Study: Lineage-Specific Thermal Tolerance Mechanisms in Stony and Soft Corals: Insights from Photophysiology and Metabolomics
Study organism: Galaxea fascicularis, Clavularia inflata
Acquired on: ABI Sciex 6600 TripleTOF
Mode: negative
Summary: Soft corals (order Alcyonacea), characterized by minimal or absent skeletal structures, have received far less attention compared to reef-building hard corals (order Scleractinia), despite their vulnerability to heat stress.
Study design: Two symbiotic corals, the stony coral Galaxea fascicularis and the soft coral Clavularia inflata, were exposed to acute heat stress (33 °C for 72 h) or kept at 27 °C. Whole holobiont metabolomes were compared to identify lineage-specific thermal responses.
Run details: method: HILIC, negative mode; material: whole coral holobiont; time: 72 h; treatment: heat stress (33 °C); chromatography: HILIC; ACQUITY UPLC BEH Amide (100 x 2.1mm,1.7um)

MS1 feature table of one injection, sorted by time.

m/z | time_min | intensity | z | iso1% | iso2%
216.907 | 6.84 | 1.5e4 | - | - | -
196.923 | 6.84 | 1.3e4 | - | - | -
236.882 | 6.84 | 1.0e4 | - | - | -
330.839 | 6.84 | 6.5e3 | - | - | -
178.950 | 6.84 | 6.4e3 | 1 | 11 | 13
97.960 | 6.84 | 5.9e3 | - | - | -
136.939 | 6.84 | 4.2e3 | - | - | -
554.753 | 6.84 | 3.4e3 | - | - | -
232.874 | 6.84 | 3.2e3 | - | - | -
96.659 | 6.84 | 3.1e3 | - | - | -
570.732 | 6.84 | 2.9e3 | - | - | -
195.926 | 6.84 | 2.2e3 | - | - | -
315.862 | 6.84 | 1.6e3 | - | - | -
81.953 | 6.84 | 1.6e3 | - | - | -
118.941 | 6.85 | 7.0e3 | - | - | -
560.869 | 6.85 | 2.3e3 | - | - | -
176.916 | 6.85 | 2.2e3 | - | - | -
332.836 | 6.85 | 1.5e3 | - | - | -
252.913 | 6.88 | 1.6e4 | - | - | -
606.068 | 6.88 | 1.5e4 | 1 | 14 | 4
356.884 | 6.88 | 2.1e3 | 1 | 13 | 12
358.833 | 6.89 | 4.8e3 | - | - | -
867.449 | 6.89 | 2.7e3 | 1 | 41 | -
380.812 | 6.89 | 2.6e3 | - | - | -
278.909 | 6.89 | 2.1e3 | - | - | -
620.709 | 6.89 | 2.0e3 | - | - | -
218.943 | 6.89 | 1.9e3 | - | - | -
296.919 | 6.89 | 1.6e3 | - | - | -
522.741 | 6.90 | 5.6e3 | - | - | -
740.662 | 6.90 | 3.7e3 | - | - | -
544.722 | 6.90 | 2.7e3 | - | - | -
249.874 | 6.90 | 1.8e3 | - | - | -
784.624 | 6.90 | 1.8e3 | - | - | -
516.734 | 6.90 | 1.4e3 | - | - | -
342.862 | 6.91 | 1.8e4 | 1 | 5 | 6
420.838 | 6.91 | 1.4e4 | - | - | -
274.103 | 6.91 | 1.0e4 | 1 | 10 | -
500.764 | 6.91 | 9.7e3 | - | - | -
158.925 | 6.91 | 8.5e3 | - | - | -
320.879 | 6.91 | 6.4e3 | - | - | -
238.137 | 6.91 | 4.7e3 | - | - | -
276.840 | 6.91 | 4.6e3 | - | - | -
78.959 | 6.91 | 4.3e3 | - | - | -
278.869 | 6.91 | 4.1e3 | 1 | 13 | -
294.847 | 6.91 | 4.0e3 | - | - | -
163.023 | 6.91 | 3.3e3 | - | - | -
282.853 | 6.91 | 3.1e3 | - | - | -
300.852 | 6.91 | 2.9e3 | - | - | -
220.879 | 6.91 | 2.5e3 | - | - | -
272.881 | 6.94 | 5.2e3 | 1 | 23 | 12
333.057 | 6.96 | 3.1e3 | - | - | -
437.120 | 6.96 | 1.4e3 | - | - | -
478.136 | 6.97 | 2.5e4 | 1 | 19 | -
475.162 | 6.97 | 7.9e3 | 1 | 14 | -
451.118 | 6.97 | 1.8e3 | - | - | -
558.319 | 6.98 | 3.7e3 | 1 | 24 | -
154.061 | 7.05 | 1.7e3 | - | - | -
141.016 | 7.06 | 4.2e3 | - | - | -
503.157 | 7.13 | 1.2e4 | 1 | 17 | -
563.178 | 7.13 | 6.4e3 | 1 | 17 | -
566.152 | 7.14 | 8.2e3 | 1 | 19 | -
487.096 | 7.14 | 2.8e3 | 1 | 13 | -
547.118 | 7.14 | 1.5e3 | - | - | -
428.025 | 7.15 | 1.5e3 | - | - | -
870.497 | 7.17 | 5.3e3 | 1 | 40 | 15
300.047 | 7.18 | 3.1e3 | - | - | -
216.134 | 7.19 | 2.9e3 | - | - | -
445.049 | 7.19 | 1.6e3 | - | - | -
232.129 | 7.20 | 1.8e3 | - | - | -
425.123 | 7.32 | 2.0e3 | - | - | -
404.100 | 7.32 | 1.5e3 | - | - | -
597.834 | 7.33 | 3.5e3 | 2 | 55 | -
1196.682 | 7.34 | 2.5e3 | - | - | -
503.157 | 7.35 | 1.7e4 | 1 | 19 | 5
341.106 | 7.35 | 7.1e3 | - | - | -
563.177 | 7.35 | 5.6e3 | 1 | 21 | -
769.311 | 7.35 | 3.5e3 | 1 | 31 | -
539.134 | 7.35 | 3.1e3 | - | - | -
161.045 | 7.35 | 2.5e3 | - | - | -
621.091 | 7.35 | 2.0e3 | - | - | -
1197.678 | 7.37 | 1.6e3 | - | - | -
230.124 | 7.39 | 1.6e3 | - | - | -
237.906 | 7.43 | 1.7e3 | - | - | -
699.300 | 7.46 | 1.4e3 | 1 | 26 | -
515.158 | 7.87 | 1.6e4 | 1 | 22 | 4
238.890 | 7.96 | 1.6e4 | - | - | -
400.844 | 7.96 | 6.1e3 | 1 | 12 | 15
320.867 | 7.96 | 3.0e3 | - | - | -
260.860 | 7.96 | 1.6e3 | - | - | -
356.805 | 7.96 | 1.5e3 | - | - | -
203.023 | 7.97 | 8.0e3 | - | - | -
340.834 | 7.97 | 7.8e3 | - | - | -
174.992 | 7.97 | 6.4e3 | - | - | -
422.825 | 7.97 | 1.9e3 | - | - | -
217.002 | 7.97 | 1.7e4 | - | - | -
202.026 | 7.98 | 9.2e3 | - | - | -
665.209 | 8.05 | 8.1e3 | 1 | 26 | 7
725.230 | 8.05 | 3.7e3 | - | - | -
728.204 | 8.05 | 3.4e3 | 1 | 32 | -
159.014 | 8.06 | 6.6e3 | - | - | -
